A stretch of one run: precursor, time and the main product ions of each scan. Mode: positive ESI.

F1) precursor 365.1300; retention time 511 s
90.9761:100 148.0069:13 158.9643:65 170.0315:23 184.8756:14 221.9865:13 226.9104:15 226.9543:91 233.0313:21 317.1610:12 321.9182:13 362.1918:15 363.1707:19 363.2701:13

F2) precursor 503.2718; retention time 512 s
97.0702:29 102.0739:29 219.0923:31 310.9995:29 363.0054:27 365.1711:34 457.2791:100 458.2819:31 460.2326:32 500.3553:32 500.9892:32 501.2798:36 501.3231:94 501.3796:47

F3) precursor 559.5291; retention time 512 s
87.0466:58 101.0716:53 158.9633:100 166.0973:56 168.0802:55 170.0327:87 190.0228:58 369.1477:63 391.8815:53 422.8848:82 468.8720:66 473.2863:69 515.3217:68 557.3859:76

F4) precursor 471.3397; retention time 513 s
199.1199:31 259.0028:32 260.0179:28 264.9312:32 265.9567:44 266.8304:26 295.1941:38 304.1217:28 309.1278:26 333.0239:35 335.1621:29 337.1084:100 373.3314:27 469.2456:28

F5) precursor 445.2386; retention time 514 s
191.0226:6 195.9697:14 226.9547:13 243.9387:7 263.9468:6 267.1278:5 315.0922:6 331.9414:6 399.2259:8 441.0742:9 442.3377:7 443.2231:9 443.3357:79 445.2365:100

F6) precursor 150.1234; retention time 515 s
80.9498:100 91.0560:98 110.0855:66 120.0644:51 133.0525:51 133.0760:55 141.0659:34

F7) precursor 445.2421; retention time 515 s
172.0592:5 175.0342:6 195.9700:5 233.0239:7 243.9397:5 308.9534:5 313.0277:5 315.0928:6 331.9418:17 399.2375:9 443.2178:8 443.2477:6 443.3336:63 445.2390:100

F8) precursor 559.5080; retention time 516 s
108.9862:53 137.1338:60 158.9623:100 190.0171:71 196.9780:62 226.9547:67 257.2307:55 295.8931:71 351.0013:53 365.0997:60 489.2319:67 515.3217:71 556.3744:64 557.3638:71

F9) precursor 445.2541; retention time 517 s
170.0320:14 195.9708:13 216.9269:11 226.9478:20 234.0171:11 295.1611:13 331.9415:16 333.1028:12 335.0989:10 348.9037:11 399.2393:11 399.9279:14 443.2433:42 443.3322:100

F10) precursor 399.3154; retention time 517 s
90.9767:14 147.0193:6 162.9983:6 181.0821:7 191.0209:5 233.0270:6 255.0571:7 263.9573:11 329.1890:7 333.0997:7 366.2308:7 397.1848:8 397.3265:8 399.3097:100

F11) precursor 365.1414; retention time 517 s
90.9777:14 123.0896:2 158.9630:13 162.9983:3 209.0771:2 223.0909:2 226.9507:25 227.0348:2 284.1266:3 295.1583:3 363.1532:2 363.1793:2 363.2172:2 365.1363:100

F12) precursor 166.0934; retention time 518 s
82.9325:2 84.0434:10 97.0729:3 107.0546:2 123.0859:4 124.0870:100 125.0832:17 126.1005:2 148.0856:10 149.0845:3

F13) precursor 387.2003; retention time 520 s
105.0029:5 111.0153:6 113.0598:5 137.0630:5 152.0122:4 168.0376:20 191.0087:5 195.9713:7 211.0968:5 226.9583:5 385.1972:9 385.2564:22 385.3041:7 387.1981:100

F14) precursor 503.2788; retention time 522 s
89.9952:9 140.0683:9 148.0104:14 158.9707:11 173.9446:9 184.8876:14 200.9607:8 399.2299:9 457.2676:10 501.2445:19 501.2886:16 501.3292:16 501.3758:12 503.2790:100

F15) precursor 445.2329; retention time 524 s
90.9757:6 101.0706:6 158.9630:6 179.0720:7 211.0464:4 226.9521:6 263.9532:8 390.1761:5 399.2335:7 399.9425:5 443.2278:6 443.2618:7 443.3351:47 445.2380:100

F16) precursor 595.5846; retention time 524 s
105.0023:12 158.9692:16 188.1093:12 195.9722:24 226.9505:60 235.9594:23 263.9584:22 311.3154:16 331.9471:16 368.9487:30 386.9578:36 436.9423:30 437.9647:13 504.9261:100

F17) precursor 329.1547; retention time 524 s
90.9779:43 93.8728:8 105.0032:8 118.9724:9 148.0045:9 149.0659:13 158.9631:11 197.0811:10 207.1223:11 213.9817:15 244.0178:9 283.1480:10 327.1749:16 329.1581:100

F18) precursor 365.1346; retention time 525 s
90.9766:15 151.0992:2 158.9314:3 158.9646:13 162.9954:5 172.0791:3 216.0812:2 226.9495:13 252.0569:2 267.1289:3 298.9778:3 356.9684:3 363.1652:3 365.1374:100

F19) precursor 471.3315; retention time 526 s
89.0598:5 152.0074:4 158.9662:7 168.0409:5 180.1295:4 184.8882:6 219.0726:4 233.0258:9 253.1458:4 279.1531:5 337.0912:7 469.3532:6 469.3896:4 471.3304:100

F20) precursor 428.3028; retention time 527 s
87.9705:8 90.9767:55 100.1152:8 101.0697:16 158.9641:46 190.9764:11 217.0813:8 226.9531:100 255.1169:9 259.0022:15 282.1004:8 287.1017:8 293.0688:8 428.3052:42

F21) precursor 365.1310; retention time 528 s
90.9771:14 142.0907:3 158.9659:15 159.0094:2 159.9678:2 226.9485:24 254.1093:2 290.1566:2 305.1686:3 307.1591:2 331.2562:3 363.1683:2 363.1989:2 365.1347:100

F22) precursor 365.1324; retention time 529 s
82.9495:2 90.9765:14 125.9757:2 158.9651:11 159.0036:2 162.9998:2 170.0239:2 190.0180:2 196.9892:2 226.9501:24 248.1367:2 354.4162:2 363.0659:2 365.1361:100

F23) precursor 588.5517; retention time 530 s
147.0151:29 218.9317:29 226.9519:33 300.9600:29 328.1269:23 349.9710:22 368.9570:24 386.9867:31 459.0200:25 494.8900:24 499.9793:24 539.3969:24 586.2706:29 588.5435:100

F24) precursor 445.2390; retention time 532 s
123.0404:6 139.0872:6 158.9621:6 195.9724:6 233.0368:6 263.9597:11 331.9418:9 377.2482:6 389.1676:7 399.2393:10 399.9343:5 443.2902:8 443.3355:46 445.2370:100

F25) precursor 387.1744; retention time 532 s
167.9985:13 168.0364:25 169.0335:36 190.0220:18 191.0129:13 216.9242:13 234.0189:12 318.9911:13 342.1888:13 342.2061:15 385.1489:13 385.1917:25 385.2564:100 385.2924:33

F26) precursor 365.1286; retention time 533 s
85.0958:9 90.9771:100 109.0633:9 115.0747:12 158.9631:85 159.9672:9 162.9970:16 163.1031:12 226.9510:87 247.0952:12 275.2384:9 319.0168:10 323.8133:12 363.1414:9

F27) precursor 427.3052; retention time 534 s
90.9780:18 147.0132:6 158.9637:9 181.0826:6 183.0459:5 190.9009:5 226.9540:18 229.0418:4 275.1585:4 383.2454:5 387.9909:4 425.2166:9 425.2581:8 427.3028:100

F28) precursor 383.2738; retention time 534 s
87.0444:10 168.0424:8 170.0328:9 191.0354:8 238.9766:6 246.0901:7 283.1708:11 295.1376:7 298.1257:7 316.1924:7 341.1914:8 381.1332:17 381.1909:14 383.2789:100

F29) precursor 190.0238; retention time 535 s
87.0199:8 87.9762:34 104.0087:100 105.0024:27 121.9708:14 122.0229:9 133.0743:8 147.0126:8 148.0094:17 149.0864:8 149.1239:8 156.0504:8 162.1117:11 174.1068:8

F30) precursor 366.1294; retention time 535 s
104.9948:27 137.0357:25 138.0628:51 153.0509:32 162.9980:100 189.1104:27 222.0829:33 226.9520:43 229.0415:27 231.0434:45 231.1020:28 263.1998:38 321.9253:37 364.2985:33

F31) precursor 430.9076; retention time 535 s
87.9749:5 90.9762:25 152.1224:4 152.9669:4 158.9631:41 169.0383:4 176.9805:5 226.9526:100 314.7727:4 354.1614:5 415.2498:6 428.3059:19 428.3492:5 429.2805:34

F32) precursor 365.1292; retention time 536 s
90.9763:87 158.9329:8 158.9645:58 159.9635:8 163.0197:8 226.9525:100 227.9539:8 229.0501:7 243.1025:7 282.1237:7 295.8935:8 305.1376:12 305.1733:8 363.1837:7

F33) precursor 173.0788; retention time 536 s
85.0748:5 130.0635:23 154.1243:5 158.0738:5 173.0803:100

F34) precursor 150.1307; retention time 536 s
82.9443:98 110.0913:100 111.0908:56 120.0791:49 122.0628:53 132.1031:69 133.0804:42 133.1012:60 134.0964:36

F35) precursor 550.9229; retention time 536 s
89.0596:51 195.9679:68 234.1153:51 273.1054:53 298.3441:58 321.1415:68 331.0905:81 349.1619:53 413.0447:73 414.8680:51 480.9643:56 482.9629:73 531.8231:47 549.3218:100

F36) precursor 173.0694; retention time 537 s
104.0084:24 112.0495:26 130.0403:21 130.0612:100 131.0620:41 132.0636:28

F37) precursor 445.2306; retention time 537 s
89.0610:7 170.0280:11 173.0912:9 195.9702:33 233.0486:8 263.9539:11 272.0219:11 309.0134:8 315.0970:9 331.9468:13 399.2347:21 443.2207:14 443.2583:8 443.3369:100

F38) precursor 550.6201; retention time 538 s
87.0418:75 90.9787:98 147.0078:68 148.0057:75 195.0945:56 199.0056:61 200.1304:56 226.9503:58 295.8512:53 298.3515:100 481.2282:51 487.2540:54 501.3316:67 547.3350:90

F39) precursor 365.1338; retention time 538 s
90.9439:2 90.9769:14 158.8419:2 158.9648:19 226.9558:15 229.0518:3 272.0912:2 296.9975:2 298.9744:3 309.1303:2 363.1350:3 363.1668:5 363.2007:2 365.1379:100

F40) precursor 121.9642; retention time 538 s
121.0766:3 121.9672:100 122.0612:8 122.0968:89

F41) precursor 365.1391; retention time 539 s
90.9763:27 158.9643:19 176.0159:4 226.9205:4 226.9525:20 243.0968:6 279.1786:4 295.0951:3 297.1260:4 308.1856:3 334.1834:3 363.1783:5 363.2148:3 365.1368:100

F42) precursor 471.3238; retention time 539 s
104.0103:6 213.1600:5 233.0275:13 259.0017:8 269.0389:5 281.1446:5 295.9021:11 302.0067:6 335.9912:5 336.9576:5 337.1074:27 341.9708:6 433.2593:5 471.3301:100

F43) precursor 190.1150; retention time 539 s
87.9761:83 88.9826:10 104.0088:100 104.0438:16 104.0632:8 105.0020:19 108.0780:25 117.0444:8 122.0185:24 125.0724:8 132.9860:8 145.0024:9 147.0155:29 148.0094:15

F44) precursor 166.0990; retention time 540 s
82.0274:2 84.0482:5 85.0357:2 107.0509:2 109.0659:2 124.0868:95 125.0725:8 126.0566:2 137.0890:4 148.0828:4 149.0855:2 151.0173:2 166.0975:100

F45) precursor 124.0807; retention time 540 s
83.0613:100

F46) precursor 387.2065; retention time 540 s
147.0095:5 152.0089:5 169.0315:12 191.0150:6 193.0845:5 195.1144:5 216.9336:5 226.0754:5 283.1494:5 371.0254:5 385.1792:5 385.2538:15 385.2930:12 387.2014:100

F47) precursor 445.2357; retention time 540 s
147.0136:4 179.0721:3 195.9704:5 226.9534:4 240.9620:3 243.9393:9 263.9487:5 331.9497:9 399.2330:6 400.2217:4 443.1242:4 443.2191:8 443.3329:51 445.2393:100

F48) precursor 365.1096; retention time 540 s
90.9777:90 92.9787:8 158.9624:43 176.0407:11 180.1102:10 217.9865:8 226.2092:9 226.9493:100 231.0670:17 233.0267:9 293.2007:7 322.9749:7 363.1443:9 363.1751:22

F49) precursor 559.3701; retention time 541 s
87.0449:94 167.1357:63 217.0743:63 253.0598:63 293.1670:61 295.8943:78 320.8734:67 337.0969:92 458.2427:65 490.9397:69 515.3107:100 557.2893:67 557.4700:92 557.5839:94

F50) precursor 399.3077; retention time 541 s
103.0131:6 107.9671:6 145.0101:5 152.9623:6 195.9688:8 215.0999:6 226.9557:13 279.0826:4 333.0125:6 339.2085:6 355.1189:4 397.1909:5 397.2487:11 399.3072:100

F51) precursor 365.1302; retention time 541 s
90.9783:75 106.9350:13 158.9661:79 162.9586:12 163.0022:16 180.9823:11 195.9656:22 211.1025:15 226.9490:100 227.9597:17 252.0033:11 290.1184:13 339.1720:12 363.1774:21

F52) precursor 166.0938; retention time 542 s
82.0251:2 83.0605:2 84.0442:3 107.0607:4 108.0558:2 111.0913:3 123.0784:2 124.0873:69 125.0826:5 125.1068:3 126.0665:2 148.0877:10 149.0740:2 166.0975:100

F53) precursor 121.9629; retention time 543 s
106.0206:14 121.9661:100

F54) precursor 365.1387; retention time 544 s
90.9761:29 105.0024:3 111.0106:3 131.1640:2 158.9637:12 163.0014:7 170.0306:2 195.1027:2 205.0857:2 226.9517:24 294.9322:2 303.1934:2 363.2132:3 365.1395:100

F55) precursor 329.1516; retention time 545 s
90.9761:29 138.0657:5 147.0452:4 169.0838:4 195.9483:4 207.1292:6 235.9688:4 255.1158:5 263.0763:4 283.1520:5 327.1371:8 327.1907:7 327.3765:5 329.1562:100

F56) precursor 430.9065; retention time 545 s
90.9748:35 122.0126:9 158.9636:46 165.0687:6 169.0342:5 190.0215:5 223.1390:7 226.9518:100 235.0119:5 252.9599:5 294.9442:14 428.3145:17 429.2809:45 429.3205:32

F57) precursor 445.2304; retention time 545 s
90.9773:9 158.9619:12 195.9707:16 213.9853:8 226.9442:11 259.0311:10 263.9593:10 280.0732:8 314.1088:8 317.0046:9 399.2388:12 443.1999:10 443.2286:9 443.3362:100

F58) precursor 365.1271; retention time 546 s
90.9765:100 105.0358:7 137.0566:11 155.9833:8 158.9636:52 159.9720:11 193.0849:6 226.9496:69 244.0736:7 277.1393:7 297.1324:8 306.0076:7 363.1779:8 363.2232:10

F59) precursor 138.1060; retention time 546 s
83.0589:3 97.0751:9 110.0547:6 116.9718:4 121.0768:5 123.1000:5 138.1023:100

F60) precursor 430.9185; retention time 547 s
90.9772:37 123.0437:7 158.9646:18 226.9517:100 228.9561:6 235.9657:6 252.9326:4 266.9736:6 294.9329:5 295.0733:4 329.1472:5 362.9190:5 428.3062:20 429.2807:40

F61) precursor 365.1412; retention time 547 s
90.9764:16 158.9666:8 210.0190:2 226.9504:12 227.0256:2 227.9499:2 228.9521:2 230.9889:2 275.2488:2 305.2564:2 324.3315:2 363.1697:2 363.2599:2 365.1360:100

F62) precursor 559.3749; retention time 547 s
123.0414:8 190.0181:6 191.0239:11 197.0882:8 217.0446:6 343.2238:6 367.1807:6 371.2984:7 457.2804:13 513.3918:6 515.3286:10 557.4161:12 557.4665:8 559.3796:100

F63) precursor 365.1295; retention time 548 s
90.9763:100 147.0058:8 158.9634:62 160.0336:9 190.0181:8 219.0622:9 226.9520:75 227.9424:8 235.0924:11 249.1838:9 265.1325:11 292.9711:9 350.3252:8 363.2185:13

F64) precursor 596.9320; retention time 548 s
195.9706:49 226.9526:37 235.9629:20 263.9588:27 303.9495:15 331.9435:18 368.9559:63 386.9612:22 436.9402:25 451.0045:12 504.9233:100 505.9340:12 506.9196:16 595.3065:15

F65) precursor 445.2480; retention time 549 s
161.0148:7 171.0323:10 190.9946:9 195.9727:10 198.9649:7 226.9423:14 331.9356:16 399.2297:19 399.9290:9 443.1783:17 443.2275:20 443.2944:26 443.3358:100 443.4703:7

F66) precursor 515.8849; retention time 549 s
87.9812:74 158.9657:88 170.0332:74 181.0825:100 243.9397:64 255.1198:72 263.9569:84 309.2922:60 327.3324:70 332.9493:58 361.9623:66 378.1614:64 469.3105:70 514.3757:72

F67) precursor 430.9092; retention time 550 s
90.9743:43 108.9867:5 139.1136:6 158.9639:34 213.9802:5 217.9501:7 226.9522:100 227.9408:7 294.9423:7 295.1160:7 295.1548:9 311.2881:9 428.3035:23 429.2784:41

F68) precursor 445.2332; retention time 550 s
80.0268:9 126.0384:12 179.0724:14 294.1224:10 297.2178:11 303.1280:10 315.1020:14 316.0985:9 390.2011:10 399.2262:20 400.2352:11 443.1865:13 443.2375:13 443.3304:100

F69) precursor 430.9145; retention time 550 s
90.9751:52 135.0709:6 158.9632:12 168.0398:5 226.9534:100 285.0862:5 298.3426:5 365.1343:8 366.1850:5 381.9885:6 387.1906:6 428.3052:16 429.2295:13 429.2901:42

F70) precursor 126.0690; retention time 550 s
83.0610:22 116.9723:7 126.0666:100

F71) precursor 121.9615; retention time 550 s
82.0658:86 94.0651:100 106.0745:75

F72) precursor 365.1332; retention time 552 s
90.9769:13 158.9638:22 159.9685:2 162.9986:4 179.1051:2 226.9495:16 230.9702:2 295.9036:3 299.0201:2 305.1779:2 363.1787:4 363.2128:4 363.2407:3 365.1374:100

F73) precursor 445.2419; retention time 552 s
90.9749:5 128.9545:6 195.9705:6 263.9567:7 292.9842:4 315.0960:5 331.9427:10 341.1962:5 389.2000:4 399.2363:11 443.2068:7 443.2365:7 443.3335:41 445.2383:100

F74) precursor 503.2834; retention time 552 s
189.0491:4 226.9606:7 231.0604:9 233.0188:8 234.0294:4 255.1225:5 283.1236:4 335.1156:6 399.2438:6 445.3659:5 457.2734:9 501.2715:10 501.3301:24 503.2839:100

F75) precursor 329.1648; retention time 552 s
87.9800:37 90.9766:100 105.0033:47 123.0420:47 137.0571:41 148.0111:39 152.9704:27 169.0599:31 176.0863:30 197.0748:61 207.1253:42 259.0305:32 260.0093:31 327.1378:34

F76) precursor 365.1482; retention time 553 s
90.9757:100 105.0356:7 133.0800:8 158.9646:71 162.9960:16 193.0730:14 195.9748:11 226.9508:98 227.9636:15 243.1053:22 244.0994:8 264.1342:9 323.0360:8 363.1688:20

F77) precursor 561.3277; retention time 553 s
177.0951:3 190.0166:4 226.9475:5 298.3490:3 299.3088:4 326.9850:4 386.9683:4 515.1481:5 515.3170:8 516.3124:5 558.4990:4 559.3794:69 559.5145:100 561.3264:66

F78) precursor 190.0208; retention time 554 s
87.9766:62 104.0083:100 105.0034:22 108.0787:7 123.0988:7 131.0588:6 145.0356:6 147.0162:23 149.1077:7 150.1028:9 150.1302:6 161.0817:6 163.0961:8 190.0209:12

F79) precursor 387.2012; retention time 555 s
124.0418:4 165.0505:5 168.0383:8 169.0334:5 190.0194:8 191.0080:8 241.0211:4 253.9268:5 298.1415:5 341.1293:5 341.1936:19 385.1733:12 385.2526:27 387.1994:100

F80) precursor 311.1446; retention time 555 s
90.9758:19 107.9672:12 149.0880:8 152.9636:8 183.0660:20 184.9992:11 193.1256:9 217.0850:8 243.9375:9 263.9560:13 309.1289:100 309.1800:15 309.3286:11 311.1417:13

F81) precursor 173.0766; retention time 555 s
130.0421:8 130.0576:21 155.0604:8 173.0784:100

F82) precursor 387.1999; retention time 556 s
87.9771:7 137.0620:6 180.1158:6 197.0808:5 234.0211:5 251.0070:5 261.0388:6 318.9764:7 319.0040:6 341.1978:8 385.1783:23 385.2557:27 385.2841:17 387.1984:100

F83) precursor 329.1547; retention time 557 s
105.0031:4 109.0696:4 126.0302:4 127.0732:5 136.0521:6 152.9647:4 181.0926:5 183.0624:7 191.0147:4 261.0677:4 263.0858:4 282.9981:4 327.1448:4 329.1573:100

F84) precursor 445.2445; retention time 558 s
195.9737:8 226.9535:5 263.9604:5 309.1361:3 322.0481:3 331.9412:10 353.1688:4 387.2131:5 399.2337:7 422.9781:4 443.2213:7 443.2642:6 443.3373:34 445.2403:100

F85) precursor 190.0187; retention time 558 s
87.9767:61 104.0092:100 105.0134:7 107.0580:7 108.0569:5 122.0257:12 123.0142:6 125.0314:6 148.0050:6 148.1093:5 161.1057:6 165.9768:9 172.0852:6

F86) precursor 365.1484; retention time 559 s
90.9749:63 123.0385:10 148.1767:12 158.9634:59 159.9674:9 190.0270:13 226.9503:100 230.0079:12 230.9828:20 303.1488:13 305.1781:14 363.1443:11 363.2040:15 363.3187:15

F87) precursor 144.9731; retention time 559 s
102.9992:2 117.0432:2 121.9656:100 123.9647:7 131.9621:14

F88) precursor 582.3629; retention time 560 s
195.9751:24 236.2253:12 263.9615:28 303.9477:18 305.1384:12 317.8753:15 331.9473:32 399.9343:66 411.0341:13 467.9185:25 536.8937:13 579.3413:12 579.9085:23 582.3635:100

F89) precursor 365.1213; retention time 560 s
90.9766:100 158.9669:72 162.9991:14 226.9535:53 238.9377:11 244.1053:10 249.0905:9 251.0824:10 275.0895:9 295.8891:9 305.2043:12 360.1804:9 363.1748:25 363.2180:18

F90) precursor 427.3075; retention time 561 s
85.0663:4 158.9616:15 166.8509:4 181.0882:9 222.9769:4 223.0269:5 226.9525:10 237.1225:7 359.2130:5 360.1483:5 425.1572:9 425.2167:13 425.2845:4 427.3045:100

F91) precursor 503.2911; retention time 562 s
222.0911:4 233.0206:7 266.9841:5 301.0162:5 323.1431:5 336.9821:4 365.0227:4 368.9723:4 437.9603:4 457.2845:6 501.2691:7 501.3330:11 501.3875:15 503.2850:100

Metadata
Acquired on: impact
Sample: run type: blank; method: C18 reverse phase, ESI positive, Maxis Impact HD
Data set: Malawi Legume Study
Keywords: Stool, metabolomics
